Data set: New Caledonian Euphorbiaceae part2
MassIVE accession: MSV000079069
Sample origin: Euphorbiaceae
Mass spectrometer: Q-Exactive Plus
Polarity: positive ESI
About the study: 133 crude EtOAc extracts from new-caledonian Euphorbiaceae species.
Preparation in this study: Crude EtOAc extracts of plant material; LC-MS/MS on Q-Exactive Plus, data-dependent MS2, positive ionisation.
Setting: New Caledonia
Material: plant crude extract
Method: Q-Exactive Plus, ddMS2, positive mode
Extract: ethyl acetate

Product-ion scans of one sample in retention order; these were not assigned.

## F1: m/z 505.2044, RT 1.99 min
# 50-100%
205.0470
# 5-20%
206.0498, 293.0992, 307.1150, 505.2024
# 0-5%
217.0829

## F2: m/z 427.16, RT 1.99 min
# 50-100%
125.0235, 163.0752
# 20-50%
109.0650, 137.0598, 149.0596, 159.0806, 173.0963, 177.0547, 205.0858, 359.1121

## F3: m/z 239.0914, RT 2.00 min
# 50-100%
193.0860, 221.0808
# 20-50%
194.0893, 222.0841
# 5-20%
153.0910, 162.0675, 178.0625, 195.1024, 239.0910

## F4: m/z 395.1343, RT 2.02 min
# 50-100%
97.0654, 125.0600, 137.0598, 147.0803, 187.1115, 197.0966, 215.1066, 225.0913, 243.1022, 271.0967

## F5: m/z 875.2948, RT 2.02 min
# 50-100%
449.1419
# 5-20%
431.1321, 450.1458
# 0-5%
301.1051, 387.1435

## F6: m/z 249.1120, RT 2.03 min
# 50-100%
159.0806, 187.0755, 249.1122
# 20-50%
129.0701, 131.0857, 157.0648, 161.0962, 189.0911, 204.0782, 231.1019

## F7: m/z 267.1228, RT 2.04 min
# 50-100%
187.0751, 249.1120
# 20-50%
65.0326, 131.0852, 159.0805, 161.0957, 189.0907, 204.0782
# 5-20%
144.9472, 157.0643

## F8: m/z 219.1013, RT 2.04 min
# 50-100%
189.0908, 219.1013
# 20-50%
131.0855, 141.0697, 157.0647, 159.0803, 174.0674, 201.0908
# 5-20%
129.0698, 187.0751

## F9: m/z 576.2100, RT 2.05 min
# 50-100%
576.2136
# 20-50%
397.1237
# 5-20%
153.0184, 167.0704, 398.1277, 443.1667
# 0-5%
231.1026, 249.1120, 293.2601, 444.1704

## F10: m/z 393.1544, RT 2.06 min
# 50-100%
147.0804, 185.0960, 193.0860, 213.0910, 231.1017
# 20-50%
121.0650, 125.0601, 153.0547, 203.1070, 301.1068

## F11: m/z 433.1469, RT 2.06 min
# 50-100%
433.1469
# 5-20%
64.0457, 389.1565
# 0-5%
97.9316, 206.0551, 359.1088, 371.1428, 390.1593, 401.1205, 415.1396

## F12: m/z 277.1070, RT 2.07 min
# 50-100%
147.0804, 157.1011, 185.0960, 193.0857
# 20-50%
97.0651, 107.0494, 121.0649, 125.0598, 153.0545, 213.0909

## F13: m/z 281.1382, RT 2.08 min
# 50-100%
171.1167, 189.1273, 217.1220, 281.1385
# 20-50%
147.1167, 161.1323, 173.1325, 175.1115, 199.1117, 235.1328

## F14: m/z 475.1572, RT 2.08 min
# 50-100%
189.0520, 205.0469, 250.0808
# 5-20%
63.9163, 206.0505, 231.0625, 235.0573, 251.0843
# 0-5%
190.0550, 217.0471

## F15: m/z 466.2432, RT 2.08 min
# 50-100%
153.0181, 249.1119
# 5-20%
114.0917, 187.0757, 189.0910, 250.1141, 303.0492, 303.1191, 304.0529, 305.1349

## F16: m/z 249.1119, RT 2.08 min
# 50-100%
159.0804, 187.0753, 249.1119
# 20-50%
129.0700, 131.0856, 161.0961, 189.0910, 204.0781, 231.1014
# 5-20%
157.0648

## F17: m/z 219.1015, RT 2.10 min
# 50-100%
174.0675, 189.0909
# 20-50%
131.0856, 157.0647, 159.0804, 201.0908, 219.1013
# 5-20%
129.0699, 141.0699, 186.0675

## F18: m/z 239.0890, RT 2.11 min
# 50-100%
239.0889
# 5-20%
64.0366, 193.0862, 221.0807
# 0-5%
95.0495, 166.9758

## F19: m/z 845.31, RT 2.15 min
# 50-100%
433.1461, 434.1495
# 20-50%
435.1528
# 0-5%
63.9522, 379.0975

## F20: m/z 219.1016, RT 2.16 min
# 50-100%
189.0910
# 20-50%
131.0856, 159.0805, 174.0676, 201.0910, 219.1014
# 5-20%
129.0701, 141.0699, 157.0648, 169.0647

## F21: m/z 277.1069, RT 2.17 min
# 50-100%
97.0651, 121.0649, 147.0802, 157.1010, 185.0958
# 20-50%
79.0547, 125.0597, 135.0439, 193.0856, 213.0906

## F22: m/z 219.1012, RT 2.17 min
# 50-100%
174.0673, 189.0907
# 20-50%
131.0854, 157.0646, 159.0802, 190.0940, 201.0907, 219.1012
# 5-20%
129.0698, 175.0731

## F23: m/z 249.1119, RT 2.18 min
# 50-100%
159.0803, 187.0752, 249.1118
# 20-50%
129.0699, 131.0854, 161.0959, 189.0910, 204.0778, 231.1014
# 5-20%
171.0801

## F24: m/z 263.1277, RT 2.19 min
# 50-100%
263.1275
# 20-50%
171.1167, 199.1115, 217.1221
# 5-20%
119.0857, 121.0650, 143.0854, 189.1270, 215.1061, 245.1172

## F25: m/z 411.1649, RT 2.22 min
# 50-100%
147.0803, 185.0959, 193.0858, 213.0912, 231.1005
# 20-50%
95.0495, 121.0650, 125.0597, 137.0596, 145.1011

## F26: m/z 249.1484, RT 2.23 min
# 50-100%
107.0859, 161.0962, 203.1431, 249.1486
# 20-50%
97.0652, 145.1012, 175.1482
# 5-20%
69.0705, 135.0805, 161.1324

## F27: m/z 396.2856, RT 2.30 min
# 50-100%
114.0916
# 20-50%
228.1593
# 5-20%
96.0811, 113.1076, 209.1648
# 0-5%
69.0705, 226.1914, 227.1751, 322.2480, 341.2426

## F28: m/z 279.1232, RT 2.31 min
# 50-100%
159.1171, 187.1121
# 20-50%
145.1017, 171.1173, 173.0963, 175.1121, 197.0965, 215.1071, 237.0762, 261.1124

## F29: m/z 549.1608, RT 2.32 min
# 50-100%
153.0183
# 5-20%
154.0216

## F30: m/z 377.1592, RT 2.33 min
# 50-100%
59.0498, 155.0701, 299.1273, 327.1223, 359.1487
# 20-50%
109.0650, 123.0441, 137.0596, 262.0834, 377.1592

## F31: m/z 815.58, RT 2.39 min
# 50-100%
815.5821
# 0-5%
64.0882

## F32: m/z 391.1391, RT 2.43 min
# 50-100%
189.0546, 359.1124
# 20-50%
83.0132, 95.0495, 97.0288, 97.0652, 177.0546, 197.0962, 225.0908, 267.1017

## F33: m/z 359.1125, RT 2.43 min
# 50-100%
359.1125
# 20-50%
83.0133, 97.0288, 189.0546
# 5-20%
69.0341, 95.0496, 97.0652, 109.0651, 177.0547, 239.1064

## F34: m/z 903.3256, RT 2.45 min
# 50-100%
463.1576
# 20-50%
445.1465
# 5-20%
355.1154, 464.1613
# 0-5%
64.0874, 185.0427, 401.1593

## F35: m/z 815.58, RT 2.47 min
# 50-100%
815.5801
# 5-20%
63.9446
# 0-5%
222.1449, 225.2658, 268.7915, 529.3365

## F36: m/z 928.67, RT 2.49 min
# 50-100%
927.6617, 928.6650

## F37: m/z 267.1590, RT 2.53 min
# 50-100%
95.0860, 151.0754, 165.0910, 175.1481, 203.1431
# 20-50%
107.0860, 123.0807, 145.1011, 161.0962, 221.1534

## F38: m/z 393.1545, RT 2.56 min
# 50-100%
137.0598, 147.0805, 185.0962, 197.0960, 213.0909, 255.1013, 319.1178
# 20-50%
177.0548, 227.1065, 231.1017

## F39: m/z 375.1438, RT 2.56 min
# 50-100%
95.0131, 127.0391, 157.0647, 173.0595, 189.0909, 201.0545, 223.1114, 251.1067
# 20-50%
269.1169, 375.1438

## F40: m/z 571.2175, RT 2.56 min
# 50-100%
313.1068
# 20-50%
151.0390, 239.0700, 345.1329
# 5-20%
64.0092, 153.0546, 239.1066, 267.1017, 285.1118, 299.0913

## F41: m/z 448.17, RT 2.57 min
# 50-100%
448.1653
# 20-50%
403.1717
# 5-20%
114.0915, 371.1480, 404.1759, 415.1359
# 0-5%
59.0211, 153.0181, 372.1495, 385.1613

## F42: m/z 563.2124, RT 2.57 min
# 50-100%
153.0180, 175.1115
# 5-20%
173.0956, 175.0758, 203.1425
# 0-5%
249.1471

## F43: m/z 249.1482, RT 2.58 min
# 50-100%
175.1115
# 5-20%
131.0855, 147.0803, 157.1009, 159.0802, 161.0960, 173.0959, 175.0766, 176.1145, 203.1427

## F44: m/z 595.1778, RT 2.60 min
# 50-100%
153.0179, 167.0703
# 20-50%
181.0855, 193.0856, 219.0624, 425.1553, 595.1738
# 5-20%
107.0494, 217.0849, 353.1367

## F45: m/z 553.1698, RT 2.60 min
# 50-100%
263.1059, 291.1006, 323.1268, 351.1218, 355.1166, 383.1480
# 20-50%
153.0178, 308.1032, 319.0955, 336.0981

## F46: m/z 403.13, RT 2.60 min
# 50-100%
153.0179, 154.0212
# 5-20%
155.0224
# 0-5%
250.1149

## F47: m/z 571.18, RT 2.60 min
# 50-100%
153.0179, 167.0699, 173.0594, 217.0855
# 20-50%
190.0618, 230.0936, 291.1002, 313.1065, 337.1051, 353.1376

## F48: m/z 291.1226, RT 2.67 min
# 50-100%
231.1013, 249.1118
# 20-50%
159.0803, 187.0751, 216.0779, 291.1225
# 5-20%
170.0724, 171.0802, 189.0907, 199.0752

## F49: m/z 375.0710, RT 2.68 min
# 50-100%
342.0370, 360.0474, 375.0710
# 20-50%
344.0526, 345.0236
# 5-20%
314.0416, 316.0577, 329.0289, 359.0397, 361.0500

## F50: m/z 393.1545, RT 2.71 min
# 50-100%
114.0916, 137.0596, 145.0648, 149.0234, 161.0596, 173.0594, 189.0548, 223.1111, 251.1057, 361.1280

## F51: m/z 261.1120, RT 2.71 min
# 50-100%
201.0909, 219.1014
# 20-50%
189.0909
# 5-20%
141.0698, 159.0804, 169.0647, 174.0673, 186.0675, 202.0945, 261.1094

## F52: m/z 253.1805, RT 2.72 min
# 50-100%
177.1277, 235.1696
# 5-20%
81.0705, 95.0863, 107.0861, 133.1014, 161.0963, 175.1120, 217.1589, 236.1732

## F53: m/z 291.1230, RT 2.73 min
# 50-100%
231.1015, 249.1119
# 20-50%
139.0390, 159.0806, 187.0754, 216.0783, 291.1222
# 5-20%
170.0719, 171.0797, 189.0904

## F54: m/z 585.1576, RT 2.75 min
# 50-100%
415.1368, 585.1587
# 20-50%
64.0122, 153.0179, 383.1097
# 5-20%
371.1458, 433.1484
# 0-5%
114.0915, 154.0218, 562.1815

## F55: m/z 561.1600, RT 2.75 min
# 50-100%
97.0655, 137.0600, 147.0809, 153.0185, 185.0963, 193.0863, 213.0913
# 20-50%
123.0080, 173.0602, 251.1068

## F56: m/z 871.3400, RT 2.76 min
# 50-100%
447.1635
# 20-50%
153.0186
# 5-20%
448.1670
# 0-5%
64.0098

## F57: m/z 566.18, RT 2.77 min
# 50-100%
153.0184
# 20-50%
154.0217, 155.0230
# 0-5%
147.0806

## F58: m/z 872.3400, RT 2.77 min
# 50-100%
447.1625
# 20-50%
448.1660
# 5-20%
153.0182

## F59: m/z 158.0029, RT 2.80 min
# 50-100%
106.9923, 125.0026
# 20-50%
55.9351, 97.0080, 128.9508
# 5-20%
78.9975, 115.9642, 135.9454, 142.0777, 146.9613

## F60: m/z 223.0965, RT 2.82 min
# 50-100%
205.0856
# 20-50%
177.0907, 223.0960
# 5-20%
206.0890
# 0-5%
62.0191, 195.1013
